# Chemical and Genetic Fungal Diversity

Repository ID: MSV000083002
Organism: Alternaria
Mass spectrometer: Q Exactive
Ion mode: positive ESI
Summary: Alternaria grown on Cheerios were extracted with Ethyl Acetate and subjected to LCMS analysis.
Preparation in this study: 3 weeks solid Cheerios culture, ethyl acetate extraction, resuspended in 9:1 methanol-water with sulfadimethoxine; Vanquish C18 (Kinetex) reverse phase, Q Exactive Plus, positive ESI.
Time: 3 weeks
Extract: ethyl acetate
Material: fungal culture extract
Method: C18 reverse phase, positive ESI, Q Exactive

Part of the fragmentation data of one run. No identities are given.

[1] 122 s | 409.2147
mz            Abundance (%)
98.0047       6
151.0723      96
165.0880      75
183.0985      10
195.0985      100
227.1246      39
345.0065      7

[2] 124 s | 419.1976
mz            Abundance (%)
52.9453       2
134.0954      3
149.0246      3
161.0544      5
183.0987      4
193.0802      3
205.0805      74
237.1066      18
249.1066      100
250.9394      3
279.1566      3
371.8635      3
419.2030      44

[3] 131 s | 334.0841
mz            Abundance (%)
158.9736      12
176.9840      6
223.0046      5
252.0305      9
270.0417      81
271.0447      5
288.0522      100
289.0551      6
293.0576      93
294.0615      7
311.0682      25
312.0698      2
334.0846      7

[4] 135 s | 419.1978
mz            Abundance (%)
161.0540      10
183.0992      8
193.0801      4
205.0804      70
206.0836      2
237.1065      15
249.1066      100
250.1083      6
279.1560      6
419.2024      42

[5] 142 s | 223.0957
mz            Abundance (%)
113.9635      33
131.9740      17
141.9583      34
147.0437      16
149.0231      17
149.0594      9
159.9688      53
177.0900      7
181.0854      8
182.9851      6
190.0621      11
205.0853      100
206.0873      6
223.0934      62

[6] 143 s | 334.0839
mz            Abundance (%)
153.0881      3
158.9735      13
165.0888      3
176.9842      6
224.0359      3
252.0309      6
270.0417      83
271.0446      7
288.0522      100
289.0550      8
293.0576      71
294.0617      7
311.0682      19
334.0840      5

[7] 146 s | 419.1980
mz            Abundance (%)
161.0543      7
193.0804      4
205.0805      47
237.1065      11
249.1066      100
250.1096      6
279.1563      4
419.2025      20

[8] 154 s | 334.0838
mz            Abundance (%)
116.0704      3
158.9736      9
176.9838      5
227.1059      3
252.0307      6
269.1167      4
270.0417      68
271.0475      3
288.0522      79
289.0608      4
293.0576      100
294.0645      8
311.0681      25
334.0880      10

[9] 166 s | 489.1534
mz            Abundance (%)
138.0223      5
156.0329      7
220.0631      5
236.0587      25
238.0744      32
254.0694      77
256.0852      5
264.0534      15
277.0857      4
282.0642      100
283.0656      6
300.0746      38
305.0804      8
489.1531      8

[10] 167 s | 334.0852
mz            Abundance (%)
142.0293      12
158.9736      11
177.0908      5
215.0310      34
247.0271      8
252.0305      8
253.0145      8
265.0377      24
270.0417      81
283.0484      9
288.0522      98
293.0576      100
294.0371      16
311.0683      30

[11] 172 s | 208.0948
mz            Abundance (%)
83.0126       4
107.0101      12
108.0441      4
120.0805      100
121.0839      4
124.0730      20
137.0594      3
151.0749      3
161.0593      18
162.0626      4
162.0909      16
166.0858      33
189.0543      5
208.0937      11

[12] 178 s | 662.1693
mz            Abundance (%)
219.0646      13
221.0435      8
261.0749      2
263.0544      71
264.0576      5
305.0646      100
306.0679      8
323.0752      48
324.0789      4
340.1014      13

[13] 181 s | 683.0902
mz            Abundance (%)
265.0741      13
273.0423      20
279.0532      8
291.0532      100
292.0565      7
309.0637      77
310.0672      7
314.0693      8
327.0743      22
332.0793      6
379.0328      6
397.0428      12
507.1311      6
683.0878      9

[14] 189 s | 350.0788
mz            Abundance (%)
211.9636      16
212.0701      7
225.9793      6
229.9742      4
250.0153      8
268.0260      100
269.0298      7
286.0365      54
291.0420      6
304.0468      9
309.0524      63
310.0567      5
327.0628      17
350.0787      10

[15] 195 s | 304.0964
mz            Abundance (%)
113.0594      13
197.0480      2
219.0645      5
222.0420      3
240.0534      14
243.0644      3
245.0438      2
258.0642      100
259.0674      6
260.0891      4
261.0746      3
276.0747      27
281.0801      9
287.0544      5

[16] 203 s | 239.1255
mz            Abundance (%)
125.0231      4
125.0595      4
139.0386      4
142.0497      4
153.0907      10
161.0956      4
175.1115      4
181.0855      6
194.0782      10
198.1121      100
199.1153      5
221.0805      6
221.1143      4
239.1249      98

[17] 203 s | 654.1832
mz            Abundance (%)
336.0398      3
345.0158      5
360.0387      5
377.0415      9
378.0496      85
379.0524      9
420.0966      100
421.0995      13

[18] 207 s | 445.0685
mz            Abundance (%)
122.0710      7
296.0547      20
298.0733      12
310.0702      100
311.0750      19
342.0614      93
343.0647      12
344.0576      39
345.0632      5
353.0757      76
354.0794      9
399.0810      65
400.0837      8
445.0690      15

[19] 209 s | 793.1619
mz            Abundance (%)
188.0827      9
290.0227      6
383.0417      5
400.0833      9
410.0700      9
425.0908      26
428.0405      9
438.0619      10
443.1013      18
453.0855      25
456.0725      16
471.0960      100
472.0993      16
497.0750      10

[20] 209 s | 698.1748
mz            Abundance (%)
217.0851      3
261.0753      3
360.0390      3
377.0419      4
378.0496      55
379.0525      6
420.0966      100
421.0994      12
425.0913      4
443.1013      3
453.0859      4
456.0728      3
471.0961      21
472.0987      3

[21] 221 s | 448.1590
mz            Abundance (%)
139.0749      8
184.0964      100
185.0995      6
209.1641      6
219.0987      7
237.1592      8
243.1735      6
279.1193      10
329.1740      6
388.1715      8
405.1867      5
417.1877      6
430.2262      6
431.1652      9

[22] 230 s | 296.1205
mz            Abundance (%)
193.0491      27
203.1062      56
204.1095      14
205.0854      16
213.0905      19
217.0853      45
229.0853      12
231.1011      38
241.0852      95
242.0885      28
259.0958      100
260.0995      29
277.1061      62
278.1096      19

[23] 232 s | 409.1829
mz            Abundance (%)
109.1010      3
123.0437      2
123.0549      4
154.0494      3
189.1633      3
210.1121      4
329.2099      6
347.2204      6
359.1455      100
360.1487      12
391.1709      14
391.2105      8
392.1237      9
409.1814      30

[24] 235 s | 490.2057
mz            Abundance (%)
198.1120      81
209.1643      28
229.0854      14
237.1591      31
257.0802      100
258.0839      10
258.1595      16
275.0908      48
293.1011      25
336.0030      10
392.0653      49
393.0682      30
448.1278      34
449.1316      28

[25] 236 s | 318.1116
mz            Abundance (%)
179.1062      3
211.0636      2
229.0742      3
236.0576      4
254.0691      14
272.0799      100
273.0832      7
277.0847      3
290.0903      28
295.0956      11

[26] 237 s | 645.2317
mz            Abundance (%)
278.9817      2
334.9945      2
336.0028      16
345.0155      7
350.0544      3
374.0548      5
392.0651      100
393.0680      10
448.1276      84
449.1306      11

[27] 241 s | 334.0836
mz            Abundance (%)
158.9734      9
176.9840      4
252.0302      7
257.0799      3
270.0416      68
271.0443      5
288.0521      71
289.0550      5
293.0574      100
294.0603      9
311.0679      21
334.0838      13

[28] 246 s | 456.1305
mz            Abundance (%)
180.1014      6
202.9633      6
220.9738      34
243.9894      5
260.0336      22
277.0544      6
278.0451      100
279.0475      6
301.0600      14
400.0679      12
421.2355      8
439.1355      8
439.2493      6
456.1324      42

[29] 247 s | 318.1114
mz            Abundance (%)
229.0739      3
236.0574      4
254.0690      12
272.0799      100
273.0833      6
277.0854      3
290.0905      28
295.0957      14

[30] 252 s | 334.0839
mz            Abundance (%)
158.9735      9
161.0956      3
176.9841      4
252.0301      7
270.0416      64
271.0441      5
272.0911      8
288.0521      66
289.0548      5
293.0574      100
294.0602      9
311.0679      22
317.1368      2
334.0825      18

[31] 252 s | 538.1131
mz            Abundance (%)
178.0834      34
208.0397      30
209.0475      19
252.0658      5
293.0410      5
309.0362      3
310.0438      27
311.0514      33
425.0164      4
478.0910      4
494.1224      4
496.1022      100
497.1054      13
538.1124      14

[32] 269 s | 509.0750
mz            Abundance (%)
217.0490      23
233.0802      13
272.0667      5
273.0731      8
347.9918      11
396.9973      8
452.0047      5
453.0128      70
454.0156      9
465.1533      7
473.1218      7
477.2084      9
491.1331      7
509.0750      100

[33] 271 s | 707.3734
mz            Abundance (%)
247.1662      33
248.1697      3
343.1505      3
387.2129      100
388.2163      12

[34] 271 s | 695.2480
mz            Abundance (%)
235.0407      15
253.0513      7
267.0307      83
268.0335      6
329.0824      17
357.0769      17
375.0875      89
376.0905      10
393.0982      100
394.1014      12
416.1140      11
515.1330      5
555.2017      7
695.2479      75

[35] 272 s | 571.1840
mz            Abundance (%)
307.0129      57
310.0639      10
335.0078      34
356.0695      33
363.0753      14
374.0798      35
375.0846      8
391.0702      100
392.0757      22
409.0809      9
413.1270      7
431.1378      48
432.1432      8
571.1844      59

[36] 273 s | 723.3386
mz            Abundance (%)
237.0792      40
255.0898      23
343.1505      19
359.1153      46
377.1260      100
378.1294      11
400.1417      17
401.2308      10
402.2351      13
403.2186      14
421.1885      11
443.2454      12
583.2925      41
723.3387      89

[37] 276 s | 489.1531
mz            Abundance (%)
278.9817      3
293.9920      2
334.9946      4
336.0029      20
345.0156      10
350.0547      4
374.0547      6
391.0569      4
392.0651      100
393.0680      12
419.0887      2
448.1276      73
449.1307      10

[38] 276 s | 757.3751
mz            Abundance (%)
163.0361      2
203.1037      5
343.1504      19
344.1538      2
401.1933      6
419.2047      2
437.2145      100
438.2176      17
439.2295      4

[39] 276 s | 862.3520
mz            Abundance (%)
336.0028      12
345.0154      5
374.0546      4
390.0695      3
391.0587      2
392.0649      91
393.0677      11
446.1317      3
448.1274      100
449.1304      15
489.1542      2
622.1933      2
665.2495      3

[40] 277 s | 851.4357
mz            Abundance (%)
378.0493      14
379.0529      5
401.1924      12
419.1753      12
433.1810      14
434.1123      15
434.1851      13
435.1154      8
435.1939      8
437.2144      100
438.2178      15
439.2298      57
440.2333      22
441.2360      4

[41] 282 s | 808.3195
mz            Abundance (%)
121.1009      25
228.0591      18
230.0748      11
274.0635      11
307.0129      22
335.0080      13
391.0701      48
392.0709      30
396.0993      10
414.1112      29
448.1282      11
471.1689      16
611.2153      100
612.2185      21

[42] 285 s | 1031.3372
mz            Abundance (%)
190.9758      5
208.0023      10
232.9862      19
273.0173      10
293.0070      14
300.0280      7
311.0175      4
333.0381      11
360.0489      18
420.0698      53
460.1011      13
547.1332      100
548.1365      9
588.1591      5

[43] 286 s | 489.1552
mz            Abundance (%)
278.9815      3
334.9948      4
336.0029      21
345.0158      10
350.0546      4
374.0549      6
391.0566      4
392.0650      100
393.0678      13
416.1117      4
419.0883      2
448.1277      69
449.1308      11
489.1587      2

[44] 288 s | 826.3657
mz            Abundance (%)
336.0029      9
374.0587      4
376.0836      7
378.0985      6
392.0653      73
393.0679      10
406.0935      97
407.0962      13
448.1277      53
449.1310      8
539.1956      9
570.2130      100
571.2162      22
629.2623      16

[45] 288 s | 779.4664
mz            Abundance (%)
177.0517      2
247.1662      35
248.1694      3
401.2284      100
402.2320      15

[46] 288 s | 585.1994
mz            Abundance (%)
310.0641      23
328.0742      14
356.0694      64
376.0927      18
388.0959      81
389.1002      16
406.0935      53
413.1267      16
431.1376      73
432.1406      14
448.0827      41
463.1058      31
525.1077      26
585.2011      100

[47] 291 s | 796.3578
mz            Abundance (%)
262.1008      11
307.0130      11
336.0033      12
391.0700      30
392.0670      100
393.0693      14
402.1478      16
419.1734      11
429.1948      13
448.1277      70
449.1308      13
459.2054      52
599.2523      83
600.2551      21

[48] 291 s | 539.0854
mz            Abundance (%)
360.9991      3
362.0070      3
378.0019      11
379.0087      5
413.0184      4
427.0066      4
440.0058      3
441.0115      2
444.0117      2
465.0118      3
482.0153      6
483.0234      55
484.0263      8
539.0863      100

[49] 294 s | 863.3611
mz            Abundance (%)
336.0031      14
345.0154      5
392.0652      100
393.0681      12
394.0424      5
425.1265      5
448.1280      94
449.1316      14
469.1528      11
576.2263      9
604.2213      14
622.2312      15
623.2350      4
666.2576      12

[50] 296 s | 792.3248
mz            Abundance (%)
336.0030      12
345.0153      5
374.0549      4
391.0579      2
392.0651      93
393.0680      11
448.1276      100
449.1307      15

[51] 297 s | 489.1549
mz            Abundance (%)
180.1014      2
278.9816      4
293.9922      2
334.9946      4
336.0028      21
345.0155      10
350.0545      4
374.0548      6
391.0568      3
392.0650      100
393.0680      11
419.0888      2
448.1275      65
449.1306      9

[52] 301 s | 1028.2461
mz            Abundance (%)
191.0698      14
219.0647      11
336.0030      15
392.0653      99
393.0681      10
448.1278      100
449.1307      11
498.0835      16
522.0836      14
523.0905      19
525.0702      11
543.0827      12
813.1312      12
831.1420      22

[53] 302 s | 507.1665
mz            Abundance (%)
95.0854       3
107.0853      3
177.0539      3
315.0309      6
336.0028      14
345.0147      6
374.0545      5
380.1299      5
391.0571      3
392.0654      100
393.0673      8
444.1122      3
448.1279      76
449.1312      11

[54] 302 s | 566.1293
mz            Abundance (%)
193.0492      15
209.0439      100
210.0472      14
243.0645      21
244.0682      14
259.0597      16
271.0593      14
311.0903      23
443.1123      15
469.0902      14
487.1007      27
529.1125      14
531.0904      79
549.1014      42

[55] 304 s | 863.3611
mz            Abundance (%)
336.0032      14
345.0158      5
392.0654      100
393.0681      13
394.0413      4
425.1270      6
448.1282      94
449.1317      18
469.1535      12
576.2264      9
604.2216      14
622.2310      17
623.2348      4
666.2580      15

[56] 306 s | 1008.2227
mz            Abundance (%)
336.0030      4
392.0654      21
413.0181      6
448.1278      19
469.0807      3
497.0757      21
498.0800      3
509.0024      21
565.0648      100
566.0678      14
575.0490      4
614.0114      6
793.1059      4
811.1172      4

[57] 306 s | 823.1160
mz            Abundance (%)
392.0652      96
448.1282      100
538.0330      27
544.0317      30
558.0497      32
573.0702      61
574.0768      41
582.0228      31
600.0331      48
707.1420      36
735.1375      68
779.1260      87
780.1306      29
823.1171      93

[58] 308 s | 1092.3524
mz            Abundance (%)
278.9816      2
334.9947      2
336.0029      17
345.0156      7
350.0547      3
374.0550      5
392.0651      100
393.0679      10
448.1276      97
449.1306      11

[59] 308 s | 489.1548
mz            Abundance (%)
180.1014      2
278.9818      4
280.0493      2
293.9923      2
334.9948      4
336.0030      21
345.0156      10
350.0547      4
374.0549      6
391.0571      3
392.0652      100
393.0681      11
448.1277      68
449.1309      10

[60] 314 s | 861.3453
mz            Abundance (%)
336.0028      10
392.0653      76
393.0681      8
413.0780      14
448.1278      67
449.1309      9
531.1942      6
559.1877      7
574.2107      100
575.2134      17
602.2060      15
620.2159      11
664.2422      54
665.2443      9

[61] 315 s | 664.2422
mz            Abundance (%)
293.1523      4
308.1760      4
328.0130      5
401.0542      6
411.0619      7
413.0780      18
531.1941      9
546.2169      5
547.2035      4
559.1875      8
574.2106      100
575.2136      22
602.2057      12
664.2419      20

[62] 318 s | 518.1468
mz            Abundance (%)
186.0578      3
255.0646      2
273.0750      100
274.0783      8
297.0747      4
315.0854      92
316.0886      9
499.1010      9
500.1024      5

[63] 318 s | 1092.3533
mz            Abundance (%)
278.9814      2
334.9944      2
336.0027      17
345.0154      7
350.0544      3
374.0547      5
392.0649      100
393.0678      10
419.0885      2
448.1273      95
449.1304      11

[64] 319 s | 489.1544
mz            Abundance (%)
278.9816      4
334.9945      3
336.0029      21
345.0154      10
350.0545      4
374.0547      6
391.0571      3
392.0650      100
393.0679      11
448.1274      66
449.1305      9

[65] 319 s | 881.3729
mz            Abundance (%)
336.0029      15
392.0653      100
393.0681      10
448.1277      80
449.1306      12
535.1873      10
549.2073      11
577.2339      10
578.2408      9
593.1926      11
622.2310      86
623.2342      18
640.2409      8
684.2674      19

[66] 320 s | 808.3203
mz            Abundance (%)
121.1009      9
307.0129      22
335.0074      13
352.1118      9
363.0749      8
391.0701      39
392.0696      23
396.1001      27
414.1117      10
448.1280      15
471.1686      8
593.2052      9
611.2152      100
612.2180      23

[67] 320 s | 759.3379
mz            Abundance (%)
259.0999      16
277.1104      40
295.1208      13
300.1262      6
353.1416      6
371.1520      4
381.1364      4
399.1466      31
400.1504      4
417.1573      100
418.1606      14
435.1684      6
440.1729      19
759.3378      62

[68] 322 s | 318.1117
mz            Abundance (%)
95.0490       4
121.1010      3
123.0437      3
147.1165      4
236.0574      4
254.0690      12
272.0800      100
273.0833      5
277.0859      5
290.0905      29
295.0958      26
299.1995      4
313.1061      4
318.1124      5

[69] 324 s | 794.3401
mz            Abundance (%)
307.0129      50
335.0078      31
363.0750      16
385.1971      8
391.0703      100
392.0693      44
409.0810      9
432.0964      17
448.1279      25
561.2153      8
579.2263      25
597.2369      83
598.0543      20
598.2409      19

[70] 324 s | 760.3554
mz            Abundance (%)
184.0730      6
245.1508      4
336.0031      11
345.0156      4
348.1371      6
368.0781      9
385.1974      12
392.0653      85
393.0682      11
397.1978      4
417.1575      4
448.1278      100
449.1309      16
545.2425      5

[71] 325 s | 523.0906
mz            Abundance (%)
345.0044      5
346.0120      4
362.0072      13
363.0141      5
397.0238      4
411.0135      8
424.0102      3
428.0180      4
439.0334      2
466.0204      5
467.0284      58
468.0313      7
505.1059      3
523.0911      100

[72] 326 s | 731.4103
mz            Abundance (%)
163.0362      15
198.1120      2
229.1559      15
245.1507      26
273.0752      3
276.0313      2
369.2027      54
370.2061      8
383.1814      3
384.1845      3
385.1974      100
386.2010      14
419.1747      9
612.0933      2

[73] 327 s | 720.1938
mz            Abundance (%)
111.0438      2
205.0491      3
233.0439      6
362.0072      5
392.0654      7
411.0139      4
428.0184      2
448.1280      6
466.0206      3
467.0286      43
468.0314      7
523.0914      100
524.0945      19

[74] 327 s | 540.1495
mz            Abundance (%)
177.0542      13
205.0491      37
206.0525      2
233.0439      100
234.0473      6
480.0461      3
495.0694      3
523.0644      10

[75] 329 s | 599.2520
mz            Abundance (%)
206.0631      14
243.0637      15
307.0129      58
308.0159      12
335.0077      36
363.0748      14
384.1371      24
391.0702      82
392.0764      63
393.0806      14
432.0966      14
459.2054      19
581.2416      24
599.2521      100

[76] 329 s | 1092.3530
mz            Abundance (%)
278.9815      2
334.9946      3
336.0027      17
345.0154      7
350.0544      3
374.0547      5
390.0696      2
392.0648      100
393.0676      10
419.0883      2
448.1272      94
449.1302      11

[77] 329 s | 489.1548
mz            Abundance (%)
278.9817      4
334.9947      3
336.0030      21
345.0156      10
350.0546      4
374.0549      6
391.0571      2
392.0651      100
393.0680      11
448.1276      78
449.1306      11

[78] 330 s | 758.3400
mz            Abundance (%)
177.0519      20
336.0033      13
346.1213      13
383.2188      15
392.0656      90
393.0682      11
397.1976      100
398.2007      20
399.2115      13
448.1280      80
449.1309      11
537.3028      14
543.2268      38
699.3532      13

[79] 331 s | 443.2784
mz            Abundance (%)
85.0646       18
113.0594      15
121.0645      12
173.0957      12
217.1583      14
265.1583      22
289.1766      11
311.1997      28
389.2464      17
407.2569      100
408.2603      17
425.2671      52
426.2708      10
443.2823      63

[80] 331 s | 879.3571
mz            Abundance (%)
336.0032      14
345.0160      5
374.0552      4
392.0654      100
393.0682      13
448.1280      91
449.1310      14
511.1872      4
535.1879      5
537.2092      6
595.2082      12
638.2263      33
639.2314      14
682.2520      13

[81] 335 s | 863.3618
mz            Abundance (%)
334.9947      2
336.0030      14
345.0155      5
350.0545      2
374.0550      4
392.0652      97
393.0681      10
448.1277      100
449.1308      12

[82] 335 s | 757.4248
mz            Abundance (%)
177.0518      20
229.1557      9
243.1350      15
383.2183      23
384.2216      3
397.1974      100
398.2006      15

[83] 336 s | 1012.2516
mz            Abundance (%)
392.0653      67
448.1279      60
453.0131      38
467.0285      24
481.0805      77
497.0747      19
509.0755      100
521.0756      23
522.0833      40
523.0908      63
539.0867      32
556.0432      32
771.1570      51
797.1364      53

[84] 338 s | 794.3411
mz            Abundance (%)
307.0128      20
335.0076      11
336.0035      12
391.0701      31
392.0657      87
393.0683      10
432.0964      6
434.1118      6
448.1277      100
449.1306      16
457.1896      6
579.2260      12
597.2364      41
598.2383      10

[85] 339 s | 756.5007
mz            Abundance (%)
60.0445       50
95.0854       4
177.0519      11
243.1350      7
249.1112      5
277.1064      51
280.2628      11
298.2731      12
316.2836      84
317.2868      9
383.2180      20
397.1973      60
441.2258      100
442.2292      15

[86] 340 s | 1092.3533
mz            Abundance (%)
278.9814      2
334.9944      2
336.0027      17
345.0154      7
350.0546      3
374.0548      4
390.0696      2
392.0649      100
393.0677      9
419.0884      2
448.1273      96
449.1304      10

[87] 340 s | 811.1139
mz            Abundance (%)
392.0655      46
393.0683      40
394.0696      24
406.0934      13
413.0181      14
448.1279      35
449.1308      40
450.1328      29
497.0766      21
509.0028      14
536.0628      17
565.0651      24
613.2602      32
811.1168      100

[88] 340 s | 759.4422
mz            Abundance (%)
60.0445       3
177.0518      25
184.0729      2
229.1557      6
245.1506      21
279.1273      3
316.2839      3
383.2182      55
384.2216      9
392.0657      2
399.2129      100
400.2163      15
433.1891      3
448.1278      3

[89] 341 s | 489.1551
mz            Abundance (%)
278.9816      4
293.9923      2
334.9946      3
336.0029      23
345.0154      10
350.0545      4
374.0547      6
392.0650      100
393.0678      11
448.1274      73
449.1306      10

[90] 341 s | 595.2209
mz            Abundance (%)
147.1165      5
307.0129      60
308.0158      4
334.0732      5
335.0077      36
363.0752      14
391.0702      77
392.0760      17
398.1177      7
409.0806      6
432.0967      7
455.1746      4
566.2185      4
595.2211      100

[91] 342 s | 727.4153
mz            Abundance (%)
60.0445       10
163.0361      7
177.0519      18
227.1402      10
229.1557      29
230.1591      2
298.2726      2
316.2838      16
317.2870      2
367.1869      66
368.1903      8
383.2181      100
384.2215      14
412.1400      5
